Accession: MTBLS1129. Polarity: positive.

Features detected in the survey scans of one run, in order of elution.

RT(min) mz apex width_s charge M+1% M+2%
3.48 328.104 3.1e3 1 - - -
3.48 274.965 2.7e3 21 - - -
3.48 998.689 2.5e3 4 - - -
3.49 825.053 3.2e3 2 - - -
3.49 825.251 2.9e3 2 - - -
3.50 331.209 7.2e3 4 - - -
3.50 687.713 2.7e3 2 - - -
3.50 98.983 5.3e3 3 - - -
3.50 282.907 3.0e3 7 - - -
3.51 702.859 5.8e3 6 - - -
3.51 183.077 2.9e3 2 - - -
3.52 194.154 8.5e3 52 - - -
3.52 318.878 8.3e3 1 - - -
3.52 101.950 6.9e3 1 - - -
3.52 188.917 6.2e3 1 - - -
3.52 255.945 1.6e4 31 - - -
3.52 257.975 5.7e3 9 - - -
3.52 185.022 4.6e3 29 - - -
3.53 236.999 2.6e3 12 - - -
3.53 177.952 2.5e3 2 - - -
3.53 950.615 3.4e3 3 - - -
3.54 520.247 4.0e3 2 2 56 -
3.54 169.046 3.8e3 28 - - -
3.54 679.356 3.0e3 2 - - -
3.54 786.598 2.8e3 5 - - -
3.54 193.131 2.7e3 2 - - -
3.55 760.590 3.8e3 3 - - -
3.55 712.046 5.7e3 2 1 52 -
3.55 678.972 3.8e3 2 - - -
3.55 712.721 3.5e3 2 3 84 -
3.55 462.168 2.7e3 1 - - -
3.56 648.306 2.6e3 2 - - -
3.56 648.767 5.6e3 2 2 70 -
3.56 848.216 2.8e3 2 - - -
3.57 284.075 4.3e3 3 - - -
3.57 365.148 2.6e3 2 - - -
3.57 328.100 1.6e4 3 1 18 -
3.57 209.073 9.8e3 2 - - -
3.57 397.099 9.1e3 2 - - -
3.57 341.131 8.7e3 2 - - -
3.57 360.493 7.3e3 1 - - -
3.57 234.112 6.7e3 2 - - -
3.57 109.010 3.2e3 3 - - -
3.57 443.096 2.6e3 2 - - -
3.59 761.593 2.8e3 3 - - -
3.60 257.979 5.0e3 2 - - -
3.60 659.935 3.9e3 2 3 85 -
3.60 476.908 1.8e4 2 3 77 -
3.60 613.342 1.7e4 2 2 62 -
3.60 395.139 8.3e3 3 - - -
3.60 970.425 7.6e3 2 2 102 -
3.60 733.828 6.0e3 2 - - -
3.60 725.841 5.9e3 3 2 75 -
3.60 717.862 4.7e3 2 2 60 -
3.60 736.837 3.9e3 2 - - -
3.60 489.555 3.7e3 2 3 79 -
3.60 471.583 3.1e3 2 3 88 -
3.60 647.620 2.8e3 2 - - -
3.60 563.809 2.4e3 2 - - -
3.61 998.494 4.2e3 2 - - -
3.61 802.272 3.5e3 3 - - -
3.61 998.099 2.7e3 3 - - -
3.61 998.698 2.7e3 3 - - -
3.61 218.974 2.4e3 4 - - -
3.61 734.582 2.4e3 4 - - -
3.61 236.168 3.8e3 4 - - -
3.61 574.020 2.8e3 1 - - -
3.61 832.253 2.7e3 3 - - -
3.62 149.060 1.3e4 3 - - -
3.62 295.049 4.2e3 2 - - -
3.62 199.129 3.7e3 1 - - -
3.63 239.966 7.7e3 5 - - -
3.63 862.097 3.8e3 3 - - -
3.63 656.310 2.6e3 2 - - -
3.63 646.575 1.1e4 3 2 46 -
3.63 233.202 1.0e4 3 - - -
3.63 646.324 7.8e3 3 2 114 -
3.63 861.761 5.2e3 3 - - -
3.63 767.443 3.0e3 3 - - -
3.63 862.433 2.4e3 2 - - -
3.64 656.060 3.3e3 1 - - -
3.64 312.152 3.1e3 2 - - -
3.64 234.203 3.0e3 3 - - -
3.64 703.575 2.9e3 12 - - -
3.64 256.954 2.7e3 33 - - -
3.65 768.422 3.0e3 2 - - -
3.66 786.607 2.7e3 5 - - -
3.66 177.953 2.6e3 14 - - -
3.66 216.950 2.6e3 19 - - -
3.67 901.057 2.7e3 2 - - -
3.67 218.151 3.5e3 16 - - -
3.67 884.677 2.4e3 2 - - -
3.68 260.166 1.8e4 3 - - -
3.68 282.907 3.5e3 12 - - -
3.68 737.401 2.6e3 2 - - -
3.68 852.191 2.6e3 5 - - -
3.68 737.572 2.8e3 2 - - -
3.68 728.257 2.7e3 3 - - -
3.68 787.611 2.4e3 5 - - -
3.71 678.576 2.8e3 2 - - -
